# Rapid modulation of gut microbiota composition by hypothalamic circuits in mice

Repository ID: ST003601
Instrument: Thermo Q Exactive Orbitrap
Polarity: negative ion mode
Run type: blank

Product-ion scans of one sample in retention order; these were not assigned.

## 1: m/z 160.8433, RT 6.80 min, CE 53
(80.1170 21) (146.5490 22) (160.8436 999)

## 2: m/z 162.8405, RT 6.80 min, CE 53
(61.9884 682) (118.9941 37) (162.8407 999)

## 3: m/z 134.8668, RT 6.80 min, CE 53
(70.0076 20) (70.0115 18) (91.9913 46) (109.1145 26) (128.0262 23) (134.8670 999)

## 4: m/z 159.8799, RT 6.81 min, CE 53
(61.9883 999) (91.9922 162) (141.8694 677) (159.8798 471)

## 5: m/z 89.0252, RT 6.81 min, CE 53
(52.8471 85) (57.0995 96) (60.9932 126) (68.8016 114) (69.4222 99) (71.5826 106) (89.0251 999)

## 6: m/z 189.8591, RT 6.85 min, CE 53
(61.9884 999) (143.8666 586) (161.8772 382) (189.8594 60)

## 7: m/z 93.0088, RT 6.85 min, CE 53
(64.0069 278) (65.0145 943) (65.9989 219) (93.0103 999)

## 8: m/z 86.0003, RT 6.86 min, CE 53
(50.8140 49) (72.3970 53) (82.6228 58) (86.0003 999)

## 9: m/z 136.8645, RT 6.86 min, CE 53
(65.9987 128) (72.0576 49) (91.9910 71) (92.9208 72) (93.0357 94) (93.0472 53) (99.9643 48) (136.8642 999)

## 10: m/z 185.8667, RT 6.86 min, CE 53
(58.0540 69) (61.9883 999) (83.0385 70) (91.9890 72) (91.9938 70) (139.8743 766) (139.9040 202) (157.8846 357) (160.0121 73) (185.8683 99)

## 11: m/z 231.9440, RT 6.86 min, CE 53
(61.9884 999) (84.9394 51) (99.9269 438) (115.9220 43) (116.9305 55) (146.9674 64)

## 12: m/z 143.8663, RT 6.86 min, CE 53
(52.1657 659) (56.8149 662) (64.2944 642) (90.4999 806) (102.2785 818) (118.5251 699) (139.7478 841) (143.8669 999)

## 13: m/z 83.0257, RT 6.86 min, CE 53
(51.6897 64) (52.9870 67) (54.6888 65) (66.6514 68) (70.6510 92) (76.6118 74) (83.0256 999)

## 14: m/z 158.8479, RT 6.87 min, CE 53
(50.9121 127) (68.9960 999) (91.9912 260) (145.1640 192) (158.8483 533)

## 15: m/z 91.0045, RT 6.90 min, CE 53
(58.6203 790) (66.0324 999) (67.2255 798) (85.9273 976)

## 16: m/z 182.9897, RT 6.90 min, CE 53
(68.9959 999) (112.9871 278)

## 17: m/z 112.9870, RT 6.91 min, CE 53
(68.9958 999) (112.9871 41)

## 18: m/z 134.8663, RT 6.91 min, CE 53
(99.9269 24) (129.8885 18) (134.8668 999)

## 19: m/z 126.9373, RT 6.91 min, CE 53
(82.9466 999) (91.9929 107) (94.9003 70)

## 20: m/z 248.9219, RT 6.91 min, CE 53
(61.9883 340) (91.9901 129) (99.9268 999) (115.9219 210) (179.0789 78)

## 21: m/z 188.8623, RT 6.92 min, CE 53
(61.9883 999) (62.9854 46) (109.1297 40) (124.8929 74) (142.8701 236) (160.8804 117) (166.9065 44)

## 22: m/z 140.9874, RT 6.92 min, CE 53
(56.6375 177) (60.2986 195) (61.0871 246) (68.2986 177) (68.9958 999) (91.9888 217) (92.3777 225) (121.6317 214)

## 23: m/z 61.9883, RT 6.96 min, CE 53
(61.9883 999)

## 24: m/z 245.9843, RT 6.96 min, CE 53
(61.9883 999)

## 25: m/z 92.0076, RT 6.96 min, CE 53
(52.8801 980) (59.0318 984) (63.1865 924) (70.8419 999)

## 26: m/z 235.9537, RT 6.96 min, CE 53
(61.9884 999)

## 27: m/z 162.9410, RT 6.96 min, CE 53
(61.9883 999) (118.9941 114)

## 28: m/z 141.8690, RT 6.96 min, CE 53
(60.3342 270) (75.6288 303) (84.5814 349) (91.9911 999) (99.9264 416) (141.8696 796)

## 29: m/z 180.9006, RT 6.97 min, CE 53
(83.0258 530) (92.9208 999) (95.1155 168) (110.8644 162) (136.9111 191)

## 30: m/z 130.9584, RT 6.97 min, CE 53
(59.5357 374) (64.6183 377) (75.4113 445) (81.3752 417) (86.9410 505) (91.9918 999) (98.0543 436)
